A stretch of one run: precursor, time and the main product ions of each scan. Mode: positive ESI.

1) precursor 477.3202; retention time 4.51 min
89.0558 8
147.1174 6
156.9956 8
180.1380 12
186.9135 10
192.9579 9
196.9236 9
222.9122 6
229.1749 7
241.1798 7
270.1136 8
271.2041 6
284.8138 10
303.1753 7
315.2387 8
329.1832 7
347.2233 7
360.8465 11
385.3137 6
389.9722 9
413.9902 13
417.3424 6
423.3273 13
443.3165 8
461.2658 11
470.7525 6
475.3119 19
477.3165 100

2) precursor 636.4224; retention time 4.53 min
124.0806 80
161.1154 51
184.8891 44
194.9738 64
203.1639 98
217.0502 98
256.9923 78
293.8481 42
337.2375 58
359.9902 62
401.0923 42
422.7345 49
424.8174 58
449.7779 38
465.6770 87
471.1410 73
484.8727 47
502.2141 67
521.2828 64
541.6640 67
570.9813 56
576.3071 100
586.9394 78
595.9989 49
599.4620 67
599.9175 87
607.1642 58
634.3748 62

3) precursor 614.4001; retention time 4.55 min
117.9592 91
147.1018 100
156.9885 63
193.1313 72
219.1231 72
262.9254 42
320.2437 40
378.1554 84
424.7647 91
433.2923 65
435.3773 91
445.0620 44
474.2628 49
515.9530 58
517.2257 40
535.4391 84
547.9638 72
553.2620 58
570.7313 37
577.3350 72
587.1884 56
593.3854 93
597.2665 93
611.2937 37
611.9164 84
612.3779 51

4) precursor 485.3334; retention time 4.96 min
102.8765 12
161.1412 14
169.1256 14
173.0968 14
184.8891 14
186.1631 13
193.1288 15
217.1252 14
217.1719 19
251.0976 14
251.2495 14
259.2188 14
260.1382 19
263.2365 12
291.2122 12
293.2243 15
299.2516 23
319.2271 13
321.2332 15
395.4376 16
420.3646 14
449.3749 19
454.3120 14
465.2960 13
467.3782 29
471.3436 18
483.3058 35
485.3265 100

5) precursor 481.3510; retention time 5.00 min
84.0420 5
91.0544 6
117.0703 5
149.1277 5
183.0979 5
185.0140 5
209.0407 6
258.8799 6
259.2060 5
261.1796 5
279.2320 13
291.1406 6
291.2037 6
299.2720 5
305.2125 5
305.2636 6
321.2396 9
339.2475 22
341.2505 7
351.2708 7
405.3342 14
423.3477 10
426.1740 5
427.3225 5
429.3498 7
465.3592 8
479.3391 5
481.3501 100

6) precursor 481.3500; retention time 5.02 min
123.0771 30
128.0608 28
141.1272 32
175.0768 26
181.0607 26
202.0088 32
217.1679 29
249.1360 36
259.1748 30
269.1402 32
271.2394 30
273.2241 26
291.8782 28
303.2318 60
319.2652 32
339.2536 96
378.3618 36
413.3425 36
417.3550 36
429.2986 29
429.3421 31
431.3531 58
446.1669 30
446.3467 41
449.3762 30
479.2554 26
479.3353 100
479.3693 50

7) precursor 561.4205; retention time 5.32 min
90.9745 7
175.1465 5
206.1529 5
260.0869 6
268.1194 4
272.0648 5
282.2800 5
283.1871 5
297.2215 4
309.1862 7
309.3328 8
335.2231 5
337.2313 5
339.2502 8
491.3675 5
496.2733 5
497.2951 5
521.2688 6
523.2188 5
523.3408 6
524.4590 14
526.3173 6
529.4230 7
541.3063 6
547.4368 6
558.3936 9
559.4009 67
561.4147 100

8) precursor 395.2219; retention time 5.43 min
115.9635 8
117.9610 9
169.1296 11
178.9999 9
183.0094 9
189.0066 15
190.0109 9
215.0572 9
227.0600 10
241.0752 9
243.0879 18
257.1088 11
271.1187 11
274.0952 8
313.1667 88
314.1675 14
315.1640 12
331.1780 47
332.1783 10
333.1732 15
333.2083 9
349.1868 100
350.1905 9
353.2760 17
367.2028 59
369.1936 41
372.2031 25
373.2042 9

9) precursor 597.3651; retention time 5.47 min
151.1076 8
167.1070 12
175.1449 8
176.0122 7
191.1086 9
208.0366 8
232.0594 9
257.0695 11
279.2352 15
281.2501 9
295.1217 11
303.0979 9
352.1796 17
361.3042 8
369.3104 10
373.1866 20
374.1946 14
375.1842 8
388.2123 19
391.2011 100
392.1977 14
393.1979 25
394.1908 11
413.0309 8
558.4631 13
559.3370 7
595.5048 12
597.3738 25

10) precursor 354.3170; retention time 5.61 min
75.0241 19
77.0052 20
93.0374 9
107.0532 12
113.0786 26
131.0865 48
145.0885 13
148.0831 9
167.1744 10
170.1373 9
194.1320 12
211.1074 10
216.1217 9
218.2024 10
225.0401 11
229.1987 9
254.2987 9
293.2836 10
295.2816 26
295.8981 13
307.2023 10
309.2867 11
313.2917 60
314.2893 11
331.3035 100
332.3060 30
349.3241 14
354.3200 92

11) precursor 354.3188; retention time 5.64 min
75.0251 9
77.0051 11
95.0157 8
99.0630 5
99.1228 4
114.0818 5
117.0710 5
124.0876 5
127.0960 5
131.0887 4
132.0805 5
139.1554 5
141.1154 7
145.1022 6
152.9993 5
195.1541 5
197.1429 4
206.1378 4
264.1067 5
264.1468 5
295.2786 10
310.7806 6
313.2955 32
314.3006 10
331.3060 100
332.2785 4
332.3077 23
354.3192 19

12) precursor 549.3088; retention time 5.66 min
80.9487 56
182.8921 59
189.0059 56
198.9989 51
205.1138 54
253.0504 76
263.1276 51
265.8646 56
305.1345 81
309.1145 71
312.1270 61
343.0871 61
357.0311 53
364.1880 75
372.2221 56
388.3328 56
395.2549 53
412.2516 69
455.7689 66
471.3096 54
511.4261 58
525.9476 75
528.1861 93
529.4230 83
531.4341 56
531.5020 61
534.4598 73
546.4104 100

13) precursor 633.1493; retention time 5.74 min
134.0669 3
210.0389 4
223.0600 4
224.0648 3
283.0319 5
298.0824 3
299.0744 4
331.1060 3
331.1676 3
357.0677 14
371.1032 5
373.1009 6
374.1061 4
376.0837 3
422.7025 3
431.0864 6
446.1219 3
489.8106 3
515.4338 5
572.3196 4
573.4568 3
591.3651 3
593.4271 3
596.1536 4
630.4791 6
630.6907 4
631.4402 5
633.1512 100

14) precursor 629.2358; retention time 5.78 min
113.0687 11
158.9680 8
171.0069 8
189.0094 10
191.0822 8
203.0134 10
229.0708 9
241.0976 8
251.1284 10
267.0028 7
284.1172 10
297.1623 11
327.2250 8
331.1060 100
343.1020 69
344.1086 15
347.1450 9
357.0662 8
371.1003 16
373.3060 10
375.0750 9
408.1810 12
465.1863 7
502.2463 10
626.9493 11
627.3263 13
627.4191 8
629.2348 77

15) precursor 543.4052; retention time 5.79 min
137.0581 4
174.9716 5
197.1612 9
211.1206 5
245.1572 16
246.8382 7
247.1564 8
252.2041 6
256.2610 9
261.1464 7
262.1516 5
297.2745 5
318.2088 9
319.2254 7
325.2273 7
331.2743 5
331.3044 6
367.3454 5
387.1815 4
400.2152 4
418.1743 5
425.3605 7
503.0955 5
540.5381 14
541.3022 6
541.3799 13
541.5341 22
543.4002 100

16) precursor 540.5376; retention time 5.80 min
83.0862 20
182.8682 14
184.8927 14
198.9987 19
223.0683 19
242.8576 20
245.1506 28
251.2069 13
256.2678 41
259.1292 15
261.1338 19
261.1628 16
262.1504 49
265.1795 26
283.2666 17
285.2960 13
311.3818 19
311.9422 18
319.2346 28
389.3415 16
445.7318 17
501.1169 20
503.4035 16
506.2960 17
522.3745 15
538.2119 22
538.4097 17
540.5391 100

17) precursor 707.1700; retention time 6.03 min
182.9665 6
219.9095 5
297.0723 3
299.0706 6
300.0638 3
341.0277 4
358.0705 4
360.3295 4
361.0293 3
373.1024 3
414.8569 4
416.0448 4
430.0763 3
431.0992 4
432.0757 3
446.1170 10
449.1241 3
503.1210 5
543.3891 4
543.7172 4
547.7861 3
575.4525 3
586.9054 4
593.2587 3
671.4991 4
698.3121 5
705.4999 4
707.1696 100

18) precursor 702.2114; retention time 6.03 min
190.9115 25
242.8534 30
267.0004 50
268.9974 24
271.1172 21
281.0473 35
285.8152 23
297.0893 44
299.0664 53
305.2374 27
306.8976 23
327.8212 24
341.0211 26
355.0727 99
356.0693 66
359.0323 37
371.1055 100
372.1020 44
402.7634 21
429.0833 43
445.1176 42
480.7299 38
491.6728 21
506.8833 22
519.1318 21
529.3412 25
553.6027 28
559.5295 30

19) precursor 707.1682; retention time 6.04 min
107.9652 3
146.9358 3
175.9948 3
183.9919 3
225.0647 4
246.8392 3
285.0199 3
301.0592 3
302.0561 4
326.9826 2
355.0652 3
356.0686 3
357.0681 3
368.7221 2
371.0964 6
373.0995 3
374.0980 7
414.3300 2
422.8679 3
431.0909 6
432.0649 3
433.8246 2
486.2458 2
536.6859 3
541.0941 3
639.5573 2
686.0404 2
707.1705 100

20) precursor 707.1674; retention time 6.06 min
180.8678 3
205.0551 5
283.0121 4
284.8146 4
286.0168 4
287.0052 3
334.0956 4
355.0714 9
356.0568 4
357.0632 4
361.0264 4
371.1057 5
373.0905 4
375.1031 8
397.1818 3
399.2351 4
403.7317 3
431.1032 4
447.1176 6
453.3397 6
481.2267 4
490.7981 5
648.9462 3
661.9918 4
668.0477 4
682.1749 4
704.3873 4
707.1696 100

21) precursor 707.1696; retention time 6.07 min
82.9434 4
146.9129 4
151.1364 4
158.9581 5
190.8978 8
205.1255 4
216.9118 4
217.1953 4
226.0415 8
326.8777 5
346.2371 5
347.2832 4
383.0854 4
386.7497 4
420.8219 4
431.0879 5
504.3239 4
505.1280 5
519.7049 4
520.6784 6
551.4852 6
576.2341 5
595.8146 4
602.8163 5
620.4426 7
620.5791 4
703.5868 6
707.1663 100

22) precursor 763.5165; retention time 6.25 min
82.9435 11
101.0701 100
134.9987 11
135.9713 12
146.9418 10
195.0965 14
232.9059 11
242.8500 11
316.8426 9
318.3334 8
338.8362 11
364.7490 11
373.2191 8
384.7632 9
402.3233 12
417.1342 8
418.8543 10
421.2296 8
438.1942 10
477.8793 9
505.6824 8
529.3689 13
556.6878 11
604.6340 10
688.4268 9
715.0006 9
749.0289 14
759.6970 14

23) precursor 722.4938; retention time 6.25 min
158.9671 2
184.8949 2
217.1081 3
263.1041 2
281.1372 2
284.8096 2
285.8071 2
294.9436 3
349.2906 2
383.1595 2
415.2121 2
432.8339 2
439.2006 4
490.7217 2
495.1185 2
546.6388 2
551.3248 9
552.3143 2
552.3406 4
553.3799 3
607.3994 6
608.4079 3
663.4590 16
664.4634 8
685.3469 4
685.4357 100
685.5179 2
686.4400 37

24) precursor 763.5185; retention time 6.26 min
101.0710 100
102.0710 19
139.0983 15
184.8922 8
216.9231 8
221.1253 10
247.1666 8
274.2780 9
274.8844 12
281.8264 7
309.8075 9
342.0223 8
342.7638 13
345.7702 7
347.7786 10
373.1051 10
425.2366 8
427.1573 9
432.7179 7
446.8269 8
447.0231 9
450.8432 7
570.7498 8
621.4378 10
676.3475 9
680.6034 8
747.6185 9
761.9966 13

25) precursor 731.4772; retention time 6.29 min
195.0013 8
199.0985 7
238.9219 7
284.9799 11
358.7123 9
381.8728 5
392.8501 11
394.1223 11
397.2015 7
402.7607 13
421.0627 9
452.7757 7
453.4145 9
458.6721 6
461.3236 8
479.1385 6
551.3126 9
565.3012 6
628.7928 9
685.4148 8
686.4402 76
687.1978 9
687.3696 9
687.4428 100
688.4400 43
728.9625 9
729.0014 9
729.6343 8

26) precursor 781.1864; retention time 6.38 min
101.0982 5
124.0881 10
190.9048 5
223.0576 4
297.0857 6
298.8055 4
301.0580 4
304.9731 4
341.0415 5
342.0190 4
343.0156 4
352.8022 7
359.0304 5
371.1045 6
373.0940 5
374.1199 6
377.0249 4
395.1147 4
402.7326 6
407.8498 4
430.0935 5
446.1300 6
515.7669 4
527.4822 4
538.0519 4
611.1229 4
611.5510 4
781.1902 100

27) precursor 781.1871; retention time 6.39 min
120.0556 3
170.0816 4
199.9877 4
211.1009 3
286.0116 4
297.0793 4
298.0952 3
299.0539 3
340.1055 3
343.0093 4
345.9918 3
355.0592 7
357.0688 4
371.0645 4
371.1017 9
372.1099 5
373.0958 6
375.1014 3
405.9712 3
430.0865 5
442.8381 3
442.8986 3
447.0568 3
447.1169 6
475.8357 4
504.1075 4
520.2306 4
781.1857 100

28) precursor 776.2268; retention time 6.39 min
206.8973 34
221.0851 35
225.0647 35
227.0190 30
267.0045 27
271.9405 30
280.7988 33
285.0006 29
286.0072 27
299.0623 42
301.0604 40
310.8705 44
355.0720 100
361.0256 43
371.0979 92
372.0978 40
381.3012 31
383.2723 29
421.1363 31
430.0791 30
432.0676 31
445.1154 42
446.1152 34
505.0927 30
547.6240 29
568.6172 28
610.4002 29
751.1642 42

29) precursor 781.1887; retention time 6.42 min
80.9482 10
124.0789 8
208.8923 8
226.8485 8
280.7969 7
283.0439 6
297.0845 11
301.1409 7
356.0656 8
357.0690 11
358.0605 10
371.1043 14
426.7338 7
444.7287 7
446.1247 7
451.0279 9
475.8984 8
504.1068 11
507.0979 8
540.6306 7
546.6310 9
567.6318 6
603.2233 9
654.2831 6
720.5284 6
738.9874 6
779.5002 10
781.1864 100

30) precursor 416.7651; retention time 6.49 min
80.9464 100
82.9437 30
107.9662 13
108.0446 5
119.0849 6
131.0719 11
190.8995 23
190.9740 7
200.9540 6
242.8502 5
283.0922 10
284.8162 9
304.8377 4
350.2007 11
356.1520 8
392.2219 7
396.3179 7
414.2672 13
414.3187 6

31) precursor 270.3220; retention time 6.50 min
169.0811 10
254.2460 14
270.3199 100

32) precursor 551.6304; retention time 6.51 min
80.9466 42
140.0647 22
158.9632 16
210.9060 15
216.9258 19
217.1055 20
226.9538 12
251.1125 16
281.0073 17
284.8081 8
295.2761 10
320.9608 19
331.2053 12
360.0048 10
362.9404 15
365.0197 12
395.9837 10
415.1175 12
419.9173 18
430.6949 21
442.7794 13
468.0214 12
476.4031 10
490.6582 10
493.9749 11
506.0007 17
550.0300 18
551.6306 100

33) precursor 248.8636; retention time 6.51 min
80.9469 50
124.0874 100
124.1679 6
125.0869 60
165.1154 11
247.1615 10

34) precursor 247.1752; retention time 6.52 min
80.9474 14
118.9635 3
124.0875 100
145.9683 4
148.0850 5
165.1008 7
194.8631 7
206.1107 6
206.1389 3
232.8568 5

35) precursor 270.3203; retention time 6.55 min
148.0882 6
208.0177 9
270.3167 100

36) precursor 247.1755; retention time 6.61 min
124.0868 100
125.0926 13
148.0870 10
165.1190 5
189.1163 4
190.0942 3
207.1402 5
235.9029 4

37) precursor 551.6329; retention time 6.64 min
107.9681 12
152.9894 9
213.9774 7
216.9215 11
246.8849 10
301.7984 8
307.1058 14
320.7644 10
335.0834 10
346.0089 14
380.7262 8
381.3225 10
396.9216 7
413.4464 10
419.3800 11
466.6715 7
471.1720 8
514.3865 9
548.4396 8
549.2930 7
549.3805 7
551.6307 100

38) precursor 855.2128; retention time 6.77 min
167.0598 12
190.9047 12
223.0617 33
225.0402 16
271.0005 11
276.8753 11
299.0564 16
334.9616 12
342.0165 25
355.0729 13
356.0860 18
357.0687 16
371.1007 19
372.0978 17
390.1580 13
409.8392 14
412.6993 13
415.0361 13
425.7371 13
446.1188 18
447.1244 14
457.7386 13
519.8003 12
521.7782 15
525.9902 14
579.0099 13
667.7072 12
855.2100 100

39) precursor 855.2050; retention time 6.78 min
136.0448 8
223.0864 5
226.0456 7
243.9395 11
307.1864 7
326.9676 8
354.9092 6
355.0723 25
356.0694 19
357.0599 8
359.0258 7
371.1002 26
372.1044 20
373.0478 9
373.0998 18
375.0015 8
375.1018 7
385.7314 7
430.0807 8
431.0878 14
445.1164 11
447.1116 7
448.1222 6
454.8849 5
486.0459 6
501.7065 7
852.2712 6
855.2078 100

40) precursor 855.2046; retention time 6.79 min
190.8990 10
299.0721 7
302.0635 8
314.1202 7
348.9967 7
356.0666 7
357.0633 14
359.0407 8
361.0199 9
364.7805 8
371.1024 20
372.1141 8
373.0991 24
402.7253 11
428.1798 8
430.0958 7
433.0039 7
445.1224 22
504.1106 7
508.9305 7
529.8015 8
574.3524 8
684.7239 7
687.7755 7
688.8249 7
721.5298 9
852.2367 8
855.2034 100

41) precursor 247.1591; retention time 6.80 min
80.9475 8
124.0866 100
125.0907 13
135.9730 4
148.0891 4
165.1113 12
190.0076 5
206.1269 3
206.1489 4
213.0111 2
218.8897 3
230.1486 7

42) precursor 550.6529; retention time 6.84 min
80.9467 74
142.9392 44
170.8715 36
184.8873 33
190.8997 33
216.9199 100
235.9102 31
258.9918 36
278.0307 44
278.8065 36
284.8163 41
300.8752 31
304.0872 34
310.7921 33
311.9466 43
313.9488 45
328.3377 33
352.0074 39
353.8093 35
365.9631 39
366.2183 45
381.0025 48
385.1719 48
485.4238 43
497.3521 45
523.7711 48
547.4918 38
548.6245 41

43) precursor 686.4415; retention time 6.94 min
186.9946 30
190.0130 27
191.9013 59
204.9902 28
216.9255 23
218.9250 28
226.8643 30
261.0676 37
267.0522 25
323.1361 37
328.1487 24
338.9959 32
355.8581 28
362.9183 29
384.3070 28
457.0529 40
470.6986 30
484.0075 42
511.8683 29
551.2933 26
553.0831 24
561.1060 28
594.4515 25
610.4372 36
646.5184 39
665.8800 30
683.4177 32
686.4377 100

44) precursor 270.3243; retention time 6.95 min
186.2225 100
187.2258 54
213.0103 33

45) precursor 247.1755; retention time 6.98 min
80.9470 8
124.0864 100
125.0883 16
148.0846 3
163.9552 3
165.1111 12
166.1208 4
189.1141 5
206.1221 6
206.1429 11
230.0912 2
242.8785 5

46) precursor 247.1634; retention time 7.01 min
80.9473 13
109.9541 3
124.0878 100
125.0911 10
129.9399 2
148.0877 7
157.0019 2
180.8872 2
190.0535 2
206.1410 4

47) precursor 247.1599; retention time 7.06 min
80.9484 4
95.9932 3
107.0575 3
112.0891 4
119.9559 2
124.0259 3
124.0868 100
125.0771 3
129.9409 6
148.0861 12
165.1150 3
174.9065 2
181.9817 2
206.1401 8

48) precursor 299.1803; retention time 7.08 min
129.9905 5
132.9867 5
184.8872 12
241.0404 4
253.1722 4
297.2371 3
299.1846 100

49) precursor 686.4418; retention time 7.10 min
80.9457 22
188.9950 21
222.8673 22
226.9541 58
232.8856 27
290.9453 46
327.0002 33
327.1061 19
330.8442 28
351.8388 24
352.9005 23
361.1531 21
378.9089 25
379.1549 19
387.2165 19
400.7279 22
452.7457 19
493.9451 23
520.8918 20
522.8541 25
528.8301 18
558.4056 18
569.3901 21
663.9494 22
682.6985 22
683.4240 48
684.4427 25
686.4498 100

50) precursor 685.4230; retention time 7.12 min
186.1188 100
196.8616 41
200.9586 61
216.9238 61
226.9541 42
236.9773 75
240.0921 54
251.1431 47
264.8457 51
280.9018 41
282.9713 69
299.0545 42
301.1795 46
344.8122 49
344.9180 44
366.8671 53
413.0385 53
431.8759 53
431.9523 75
444.1768 75
457.2570 42
460.1185 42
483.8675 46
501.8857 54
525.9448 58
550.9939 64
565.0390 42
665.8770 80

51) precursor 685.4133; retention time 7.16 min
135.0017 88
187.0283 98
187.9963 63
192.8984 55
206.8737 71
218.8547 65
223.0627 53
226.9587 69
260.9477 57
269.9993 65
272.9379 100
275.9482 78
287.1477 73
317.2076 88
333.8363 78
345.7648 53
351.7890 53
381.9795 57
431.0700 65
437.1787 57
464.7473 59
518.0453 86
541.1204 61
569.3879 57
571.0726 73
607.5897 57
624.9760 67
638.8550 63

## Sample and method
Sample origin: Homo sapiens
Mass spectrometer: maXis
Preparation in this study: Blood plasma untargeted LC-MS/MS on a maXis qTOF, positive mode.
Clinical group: before antibiotics
Method: LC-MS/MS positive mode maXis
Treatment: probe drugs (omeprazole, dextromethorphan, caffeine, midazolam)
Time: 000 min after dosing
Material: blood plasma
Project: INN - Drug Metabolism Blood
MassIVE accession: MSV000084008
